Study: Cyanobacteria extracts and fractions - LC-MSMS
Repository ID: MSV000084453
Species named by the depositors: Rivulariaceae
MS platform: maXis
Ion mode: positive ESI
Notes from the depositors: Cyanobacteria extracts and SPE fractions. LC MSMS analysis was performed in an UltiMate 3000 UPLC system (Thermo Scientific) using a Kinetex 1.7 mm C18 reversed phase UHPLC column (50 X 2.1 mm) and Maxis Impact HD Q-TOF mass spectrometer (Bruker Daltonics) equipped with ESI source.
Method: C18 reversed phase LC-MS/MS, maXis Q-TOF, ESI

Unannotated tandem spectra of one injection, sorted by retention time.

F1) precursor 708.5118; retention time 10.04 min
mass | norm. int.
132.9608 | 4
158.9417 | 5
226.9312 | 5
336.9115 | 4
439.1943 | 17
495.2615 | 85
496.2657 | 19
538.5087 | 4
551.3286 | 100
552.3297 | 31
607.3257 | 5
607.3927 | 78
608.3943 | 47
609.4000 | 5
663.4559 | 68
664.4596 | 34
665.4755 | 5

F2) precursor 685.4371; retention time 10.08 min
mass | norm. int.
685.4372 | 100

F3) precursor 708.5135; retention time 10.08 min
mass | norm. int.
439.1969 | 13
440.1994 | 4
495.2626 | 82
496.2665 | 25
551.3262 | 100
552.3297 | 30
553.3312 | 8
607.3917 | 96
608.3947 | 38
609.3988 | 9
663.4547 | 66
664.4581 | 35
665.4601 | 10

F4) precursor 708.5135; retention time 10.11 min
mass | norm. int.
439.1978 | 13
495.2616 | 83
496.2657 | 26
497.2708 | 4
551.3267 | 99
552.3295 | 35
553.3349 | 7
607.3902 | 100
608.3941 | 45
609.3973 | 8
663.4540 | 78
664.4573 | 40
665.4614 | 9

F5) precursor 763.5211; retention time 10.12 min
mass | norm. int.
101.0391 | 100
102.0411 | 9
102.0964 | 24
226.9315 | 12
284.9987 | 5
355.0602 | 5

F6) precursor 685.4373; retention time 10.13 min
mass | norm. int.
685.4366 | 100

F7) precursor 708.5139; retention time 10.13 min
mass | norm. int.
439.1982 | 16
495.2623 | 83
496.2661 | 26
497.2697 | 4
551.3264 | 100
552.3297 | 41
553.3331 | 7
607.3902 | 90
608.3934 | 40
609.3970 | 7
663.4548 | 66
664.4578 | 33
665.4606 | 7

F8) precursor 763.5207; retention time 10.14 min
mass | norm. int.
101.0388 | 100
102.0973 | 19
158.9398 | 6
226.9298 | 13
299.0497 | 4

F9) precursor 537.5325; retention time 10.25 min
mass | norm. int.
281.2805 | 16
282.2660 | 100
283.2687 | 20
299.2931 | 19

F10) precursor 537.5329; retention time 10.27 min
mass | norm. int.
281.2822 | 16
282.2653 | 100
283.2684 | 19
299.2927 | 18
300.2983 | 5

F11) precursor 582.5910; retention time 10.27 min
mass | norm. int.
281.2812 | 22
282.2657 | 100
283.2692 | 20
299.2943 | 42
300.2986 | 11
537.5331 | 13
538.5358 | 5

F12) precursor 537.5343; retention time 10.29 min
mass | norm. int.
281.2814 | 20
282.2658 | 100
283.2692 | 26
299.2933 | 19
300.2986 | 5

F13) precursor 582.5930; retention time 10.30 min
mass | norm. int.
226.9388 | 4
281.2816 | 32
282.2652 | 100
283.2689 | 15
299.2930 | 32
300.2974 | 8
537.5343 | 15
538.5388 | 7

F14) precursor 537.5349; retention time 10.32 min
mass | norm. int.
256.2515 | 4
281.2821 | 13
282.2651 | 100
283.2697 | 25
299.2924 | 27

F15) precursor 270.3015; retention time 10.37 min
mass | norm. int.
184.1861 | 4
186.2015 | 36
210.0646 | 3
226.2354 | 16
227.2389 | 3
268.2494 | 3
270.3013 | 100

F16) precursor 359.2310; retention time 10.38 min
mass | norm. int.
90.9438 | 7
115.9345 | 4
158.9421 | 5
222.9538 | 5
359.2307 | 100

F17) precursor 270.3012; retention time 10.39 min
mass | norm. int.
83.0474 | 3
102.0968 | 3
111.0896 | 3
186.2003 | 34
187.2034 | 5
226.2329 | 10
230.1210 | 3
254.2297 | 4
270.3000 | 100

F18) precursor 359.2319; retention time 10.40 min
mass | norm. int.
359.1740 | 10
359.2320 | 100

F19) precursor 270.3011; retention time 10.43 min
mass | norm. int.
70.0358 | 3
102.0967 | 3
184.1835 | 4
186.2003 | 34
226.2385 | 7
227.2369 | 5
268.2453 | 6
270.3000 | 100

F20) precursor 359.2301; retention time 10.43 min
mass | norm. int.
90.9424 | 4
158.9402 | 8
357.1946 | 5
359.2306 | 100

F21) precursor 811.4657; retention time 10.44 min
mass | norm. int.
437.1941 | 3
555.2213 | 10
556.2311 | 4
583.2450 | 9
584.2648 | 3
811.4653 | 100

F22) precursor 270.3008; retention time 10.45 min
mass | norm. int.
83.0538 | 5
184.1858 | 7
186.1993 | 38
226.2376 | 17
227.2378 | 4
270.3013 | 100

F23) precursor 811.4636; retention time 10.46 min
mass | norm. int.
149.0250 | 2
555.2191 | 11
556.2165 | 3
557.2208 | 3
583.2501 | 9
811.4657 | 100

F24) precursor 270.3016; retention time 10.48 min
mass | norm. int.
102.0964 | 3
128.1198 | 5
186.2011 | 34
187.2058 | 4
226.2334 | 26
270.3016 | 100

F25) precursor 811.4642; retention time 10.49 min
mass | norm. int.
288.9874 | 3
555.2175 | 13
556.2248 | 5
557.2164 | 2
583.2568 | 2
809.5439 | 3
811.4641 | 100

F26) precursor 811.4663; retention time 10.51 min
mass | norm. int.
158.9381 | 4
273.1641 | 3
555.2166 | 13
583.2561 | 9
809.4453 | 3
811.4645 | 100

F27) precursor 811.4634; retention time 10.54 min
mass | norm. int.
555.2182 | 14
556.2274 | 4
583.2510 | 3
584.2560 | 3
585.2564 | 3
809.4490 | 3
811.4655 | 100

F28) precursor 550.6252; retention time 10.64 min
mass | norm. int.
223.0474 | 4
355.0561 | 5
547.4244 | 4
548.3157 | 5
550.6257 | 100

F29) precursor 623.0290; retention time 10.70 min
mass | norm. int.
226.9347 | 11
287.9370 | 6
291.9097 | 5
305.1578 | 6
331.9485 | 12
333.9339 | 8
352.9301 | 7
353.9491 | 5
393.9704 | 13
395.9510 | 5
413.9720 | 11
415.9637 | 8
455.9831 | 27
457.9811 | 7
475.9929 | 6
477.9831 | 31
485.1051 | 8
494.0019 | 7
540.0055 | 86
541.0005 | 6
558.0181 | 30
621.4310 | 5
623.0317 | 100

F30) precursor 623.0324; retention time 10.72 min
mass | norm. int.
274.9189 | 6
289.9323 | 9
290.9134 | 13
309.9507 | 6
311.2798 | 5
331.9461 | 12
351.9516 | 6
393.9671 | 27
394.9681 | 6
413.9694 | 13
415.9628 | 11
433.9863 | 6
455.9857 | 8
457.9806 | 9
475.9903 | 18
477.9871 | 20
540.0044 | 100
558.0172 | 42
559.0154 | 5
620.4175 | 7
621.4153 | 13
623.0290 | 94

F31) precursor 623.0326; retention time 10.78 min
mass | norm. int.
186.9433 | 6
226.9386 | 8
247.9175 | 6
289.9330 | 8
291.9248 | 13
331.9424 | 7
351.9544 | 6
355.0614 | 13
373.9493 | 7
393.9659 | 12
413.9724 | 15
415.9626 | 12
455.9804 | 27
457.9733 | 7
475.9909 | 20
477.9774 | 26
540.0045 | 87
541.0029 | 14
558.0114 | 22
621.0450 | 8
621.4109 | 6
621.5176 | 6
623.0325 | 100

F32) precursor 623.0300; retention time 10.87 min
mass | norm. int.
269.9207 | 5
287.9359 | 5
289.9342 | 15
290.9137 | 9
291.9277 | 9
292.9141 | 6
331.9421 | 11
333.9464 | 6
351.9527 | 21
353.9451 | 9
374.0110 | 7
393.9619 | 24
413.9664 | 13
414.9789 | 8
415.9647 | 12
455.9845 | 18
475.9849 | 30
476.9862 | 5
477.9836 | 28
540.0031 | 75
541.0101 | 8
558.0116 | 24
559.1254 | 8
623.0300 | 100

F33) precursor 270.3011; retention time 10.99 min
mass | norm. int.
85.0657 | 4
97.0680 | 6
102.0956 | 5
184.1843 | 4
186.2005 | 44
226.2344 | 40
227.2400 | 5
270.3013 | 100

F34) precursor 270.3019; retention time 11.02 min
mass | norm. int.
102.0969 | 3
158.1639 | 3
184.1835 | 4
186.2001 | 33
187.2017 | 4
226.2347 | 17
227.2357 | 6
270.3008 | 100

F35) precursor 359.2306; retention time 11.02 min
mass | norm. int.
90.9434 | 19
158.9369 | 7
226.9375 | 5
359.2283 | 100

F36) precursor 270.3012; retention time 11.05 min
mass | norm. int.
102.0969 | 4
134.9746 | 3
184.1827 | 3
186.2005 | 23
187.2025 | 5
226.2362 | 20
270.3008 | 100

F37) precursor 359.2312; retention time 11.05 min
mass | norm. int.
90.9439 | 16
158.9390 | 17
357.1940 | 5
359.2306 | 100

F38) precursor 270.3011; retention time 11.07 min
mass | norm. int.
170.1696 | 3
186.1981 | 32
226.2335 | 28
268.2472 | 7
270.3016 | 100

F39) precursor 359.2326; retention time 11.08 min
mass | norm. int.
90.9439 | 15
158.9405 | 5
177.0719 | 7
357.1914 | 7
359.2293 | 100

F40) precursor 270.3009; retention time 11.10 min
mass | norm. int.
69.0352 | 3
102.0957 | 6
184.1874 | 6
186.2004 | 35
226.2341 | 18
227.2375 | 7
268.2516 | 6
270.3015 | 100
